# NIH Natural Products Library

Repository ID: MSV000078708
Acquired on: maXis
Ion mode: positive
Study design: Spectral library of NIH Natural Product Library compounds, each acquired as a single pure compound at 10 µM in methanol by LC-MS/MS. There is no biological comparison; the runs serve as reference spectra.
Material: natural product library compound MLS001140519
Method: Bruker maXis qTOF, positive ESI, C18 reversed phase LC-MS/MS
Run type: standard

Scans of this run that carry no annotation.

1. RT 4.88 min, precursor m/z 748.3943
113.0804;218
139.0930;182
180.1105;190
322.1814;999
363.1197;194
455.1634;182
463.3048;186
464.9519;182
470.7852;226
480.4819;202

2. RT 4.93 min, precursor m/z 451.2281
121.0649;596
126.0396;318
170.0957;318
188.1010;635
200.1045;728
201.1153;318
229.1091;463
232.8052;370
243.1172;999
341.2682;410

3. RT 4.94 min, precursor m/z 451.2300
121.0680;999
126.9912;313
154.0740;301
172.0770;301
173.0862;367
174.0900;296
188.1067;709
200.1055;816
243.1130;639
244.1171;296

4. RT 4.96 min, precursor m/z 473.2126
144.0684;440
181.0173;430
203.0704;420
203.1073;390
214.8887;390
219.9775;410
257.0938;999
286.1238;390
309.8237;450
467.2208;470

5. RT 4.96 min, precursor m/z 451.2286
121.0653;949
169.0932;378
174.0975;635
175.0977;335
188.1102;421
199.1023;407
200.1097;614
201.1012;385
243.1120;999
290.8248;371

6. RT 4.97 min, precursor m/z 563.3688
111.9974;458
128.9634;468
143.0764;448
200.9404;552
311.8694;437
332.8679;416
410.8474;427
561.3547;801
561.3669;677
563.3749;999

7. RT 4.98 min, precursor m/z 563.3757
192.0605;283
247.9419;393
266.0037;244
269.0376;346
285.1707;291
325.8031;268
507.1801;260
561.0530;315
561.3624;456
563.3743;999

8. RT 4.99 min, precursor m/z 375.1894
101.0341;182
103.0365;221
107.0466;169
119.0863;187
143.0832;999
145.0615;265
172.0533;226
185.1428;221
191.0708;304
231.0695;200

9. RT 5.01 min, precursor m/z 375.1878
101.0323;525
143.0849;999
177.1342;575
184.0991;454
185.1240;838
191.0741;878
196.9937;464
248.0863;696
284.1401;474
294.9327;454

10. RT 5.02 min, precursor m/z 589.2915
110.0346;135
141.0789;113
195.7968;146
221.9421;146
298.8938;143
338.8279;121
420.2195;113
489.2483;999
490.2534;366
491.2469;124

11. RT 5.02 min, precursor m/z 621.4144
293.9969;138
303.8519;149
305.9057;191
400.9995;163
404.8508;159
409.2557;152
430.8404;138
451.1813;138
522.9852;138
621.4182;999

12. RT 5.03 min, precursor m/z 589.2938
132.8298;142
226.0825;134
242.0944;121
316.0129;123
331.2068;185
374.0669;118
489.2512;999
490.2461;715
490.2521;346
491.2295;121

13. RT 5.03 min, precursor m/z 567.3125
112.0763;241
121.0653;999
231.1542;306
259.1507;247
285.1633;143
302.1849;340
316.0801;118
330.1903;147
396.2223;232
467.2593;175

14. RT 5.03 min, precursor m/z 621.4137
166.0551;49
283.9789;60
291.1779;70
438.8125;56
453.4370;88
457.2380;63
483.8077;52
514.7338;56
619.3968;62
621.4197;999

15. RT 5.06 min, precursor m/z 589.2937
203.1015;106
205.1118;106
219.0632;101
289.1131;108
401.2142;111
417.6731;134
418.2057;159
489.2495;999
490.2562;538
491.2506;111

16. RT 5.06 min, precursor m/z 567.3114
112.0758;216
121.0663;999
122.0649;181
231.1501;147
259.1400;112
285.1614;143
330.1870;125
396.2320;183
452.9579;114
467.2705;102

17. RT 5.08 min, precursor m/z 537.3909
217.9101;360
245.1111;352
257.1103;416
262.0904;360
270.9769;408
322.9175;352
386.4704;527
460.8539;392
462.5260;336
537.3943;999

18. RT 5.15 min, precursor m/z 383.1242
140.9204;500
155.0153;999
172.0376;566
184.0427;544
223.9031;466
240.1041;966
255.2181;455
257.1071;411
297.9341;455
335.2176;511

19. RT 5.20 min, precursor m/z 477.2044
121.0659;999
122.0660;427
132.0852;230
174.0924;746
200.9288;225
216.1389;220
284.1413;370
295.1953;220
312.1300;239
314.1507;225

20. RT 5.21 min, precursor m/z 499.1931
194.1428;55
247.0993;62
248.0607;61
257.0959;111
428.8093;55
460.2512;60
472.3189;59
484.1746;175
485.1687;76
499.1977;999

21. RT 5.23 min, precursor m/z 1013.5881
154.0983;55
203.0502;61
499.1956;999
500.0226;60
500.1965;354
501.1926;103
537.1751;63
537.3958;114
560.1381;55
616.1161;56

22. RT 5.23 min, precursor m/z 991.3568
121.0643;116
226.9539;107
353.8569;116
499.2025;137
499.2503;133
500.2071;103
515.1689;999
516.1777;355
517.1815;94
594.1296;120

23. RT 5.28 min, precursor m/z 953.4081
121.0651;999
122.0703;158
284.1385;105
312.1362;263
340.1309;83
355.1382;112
369.1609;212
432.1924;207
477.2147;566
478.2160;154

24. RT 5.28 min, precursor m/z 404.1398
103.0559;282
105.0703;999
106.0747;169
115.0828;222
121.0694;198
232.0221;169
258.0875;169
267.0691;173
317.0977;297
341.0288;251

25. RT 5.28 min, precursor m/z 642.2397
121.0659;797
243.1140;371
244.1124;298
496.1887;999
496.6995;466
497.1770;437
499.2029;320
516.1556;459
533.1623;334
534.1726;378

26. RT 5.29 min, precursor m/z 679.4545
232.0889;29
324.0807;25
347.9923;24
371.2464;28
499.2505;28
557.9689;27
578.9851;25
634.7512;25
638.4321;28
679.4600;999

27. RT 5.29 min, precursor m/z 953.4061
121.0662;999
122.0719;139
245.9931;143
284.1396;354
312.1395;161
369.1554;280
432.1905;319
477.2097;500
499.1804;262
499.2114;216

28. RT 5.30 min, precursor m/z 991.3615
108.0517;273
252.1937;251
499.2050;848
515.1653;999
516.1789;266
517.1519;280
541.7933;316
551.1262;266
649.3507;288
747.0767;309

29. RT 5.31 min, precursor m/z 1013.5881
248.9079;87
412.8867;75
413.8295;75
465.9091;88
471.0958;80
492.8806;83
499.1970;999
500.1974;426
501.2219;82
538.4000;100

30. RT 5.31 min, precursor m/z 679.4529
213.1179;20
389.2649;19
451.4933;18
482.6959;18
499.2105;22
508.9382;19
595.5327;20
660.6739;20
669.9503;19
679.4610;999

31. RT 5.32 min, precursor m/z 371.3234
134.9877;205
162.0325;226
196.0611;210
211.2078;273
267.1212;200
268.2675;999
269.2623;400
285.1100;247
342.2319;189
345.0617;152

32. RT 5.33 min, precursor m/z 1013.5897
333.0745;234
385.9304;191
499.1935;999
501.2065;301
537.4105;182
562.8170;177
621.0616;220
663.7315;239
803.3571;196
868.1899;205

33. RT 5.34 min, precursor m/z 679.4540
121.0665;66
136.0813;65
332.1487;62
381.8085;54
437.1968;85
494.1802;67
554.7294;58
669.1310;54
669.9499;55
679.4585;999

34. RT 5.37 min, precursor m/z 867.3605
144.9079;33
246.2365;44
300.3503;33
404.9179;38
437.1923;47
452.3266;35
453.1688;999
454.1712;350
455.1669;215
456.1733;41

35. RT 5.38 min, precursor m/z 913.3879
303.1161;186
416.8755;196
437.1927;999
437.2415;211
438.9077;216
439.1955;196
453.1482;211
499.1905;196
500.1992;236
848.4117;191

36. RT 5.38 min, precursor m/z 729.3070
227.0348;217
301.8803;254
314.2953;248
380.7980;222
437.1971;999
437.8949;243
438.1959;275
441.2040;227
484.9546;206
502.8723;233

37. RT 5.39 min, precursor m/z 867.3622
259.1213;44
288.9302;46
360.6696;50
398.9965;43
429.3618;43
453.1708;999
454.1699;390
455.1723;71
456.1835;109
637.9844;49

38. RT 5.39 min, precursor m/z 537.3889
121.0621;437
122.0958;336
167.0541;353
178.9796;369
294.0202;361
322.0665;411
330.9674;361
337.1075;378
458.1912;353
537.3920;999

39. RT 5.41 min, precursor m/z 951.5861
273.1761;218
333.2851;238
417.9206;228
424.8168;233
435.1631;199
437.1903;999
438.1917;659
452.3986;218
537.3890;451
583.9329;209

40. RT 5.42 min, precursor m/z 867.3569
191.0630;402
387.1707;380
396.3571;489
453.1664;999
455.9913;423
518.7415;489
548.7690;380
574.9930;500
654.8495;543
781.1456;434

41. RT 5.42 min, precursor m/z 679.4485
204.1721;271
249.1025;264
437.9785;258
438.1868;284
439.1997;271
452.8856;322
499.0414;264
677.4410;722
677.5240;271
679.4472;999

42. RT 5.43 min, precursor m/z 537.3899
169.0718;339
203.0928;423
234.8745;372
278.2324;372
281.1414;508
291.8503;415
304.9833;457
369.2166;381
439.2373;381
537.3914;999

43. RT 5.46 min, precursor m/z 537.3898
107.9731;222
123.0433;175
154.0021;330
189.9204;175
245.0310;194
284.8748;194
300.8958;163
322.0488;194
327.0038;183
537.3962;999

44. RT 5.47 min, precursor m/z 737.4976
151.0231;347
342.9982;376
377.1523;333
412.8463;269
464.7928;425
488.9207;276
529.0690;290
655.1555;276
701.9906;340
737.4991;999

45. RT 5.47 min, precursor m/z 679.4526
142.0069;393
168.1131;333
208.9865;316
394.0229;393
404.8220;350
437.1960;341
486.9907;341
597.8226;350
677.4287;341
679.4552;999

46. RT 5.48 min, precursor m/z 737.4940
408.8242;82
434.4993;101
465.7845;78
483.3608;124
518.8142;109
561.1798;97
589.0229;105
608.7383;99
735.6317;78
737.5029;999

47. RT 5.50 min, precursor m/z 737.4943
133.9743;28
213.9470;33
329.1846;30
437.2081;31
499.1746;34
595.5421;39
598.7422;29
648.0881;29
707.8238;30
737.5042;999

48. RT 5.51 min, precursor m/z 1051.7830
129.0536;172
132.9076;184
210.0695;199
305.9119;168
537.3934;999
538.3989;333
539.4342;161
578.7645;161
668.7861;172
947.6787;195

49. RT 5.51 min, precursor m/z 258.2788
157.0674;311
169.0148;361
191.9719;453
236.9593;193
240.2704;285
256.2968;999

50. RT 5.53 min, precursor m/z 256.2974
180.0699;270
194.9089;306
198.9222;262
212.1255;292
239.1580;335
241.1226;262
241.2710;292
250.8646;350
253.0569;416
256.2986;999

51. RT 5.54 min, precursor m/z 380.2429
101.9543;914
130.9712;404
158.9563;553
193.0323;213
232.9233;765
250.8457;999
253.1489;659
271.1567;638
274.1770;744
330.1675;723

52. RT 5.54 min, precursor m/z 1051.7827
158.9665;173
181.1749;219
393.2684;162
537.4003;999
538.4007;448
539.3810;219
541.3019;155
564.8393;159
760.8037;169
922.9124;166

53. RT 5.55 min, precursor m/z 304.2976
133.0797;418
170.9974;353
198.8381;300
198.9199;242
206.9772;327
212.2375;999
213.2489;229
214.2470;366
286.1122;307
304.2962;522

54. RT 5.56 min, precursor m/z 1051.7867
109.8737;152
401.0424;152
537.3948;999
537.4718;172
538.4084;643
539.4006;284
540.3840;156
679.9084;172
710.1928;240
726.9394;156

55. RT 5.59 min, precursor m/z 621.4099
193.0988;434
226.0912;510
276.1646;423
286.7961;510
289.7698;380
394.8806;478
405.2505;413
538.3997;478
538.4490;434
621.4144;999

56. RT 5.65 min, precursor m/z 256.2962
133.0705;999
181.0302;587
195.1395;676
196.9816;529
210.8664;470
214.1274;764
216.9471;543
221.1653;573
226.1568;734

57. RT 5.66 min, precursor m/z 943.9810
226.9484;446
238.7611;446
248.1954;378
378.9321;427
394.8052;388
444.7897;388
567.7615;398
681.3309;407
815.4340;466
943.9938;999

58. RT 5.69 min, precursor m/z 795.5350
313.2060;633
335.9136;666
374.9946;766
381.0117;732
446.0291;732
488.7533;799
512.8342;999
554.4437;849
702.7657;832
707.7922;766

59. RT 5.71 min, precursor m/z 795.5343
198.9983;110
208.1330;107
226.9451;118
313.1113;99
354.1794;123
505.3217;102
621.5433;123
664.2449;142
682.6678;112
795.5392;999

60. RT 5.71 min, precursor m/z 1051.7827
330.7722;71
355.8218;85
438.0457;97
462.8771;74
537.3924;999
538.3995;635
539.3823;199
832.2988;71
842.3137;71
944.0076;71
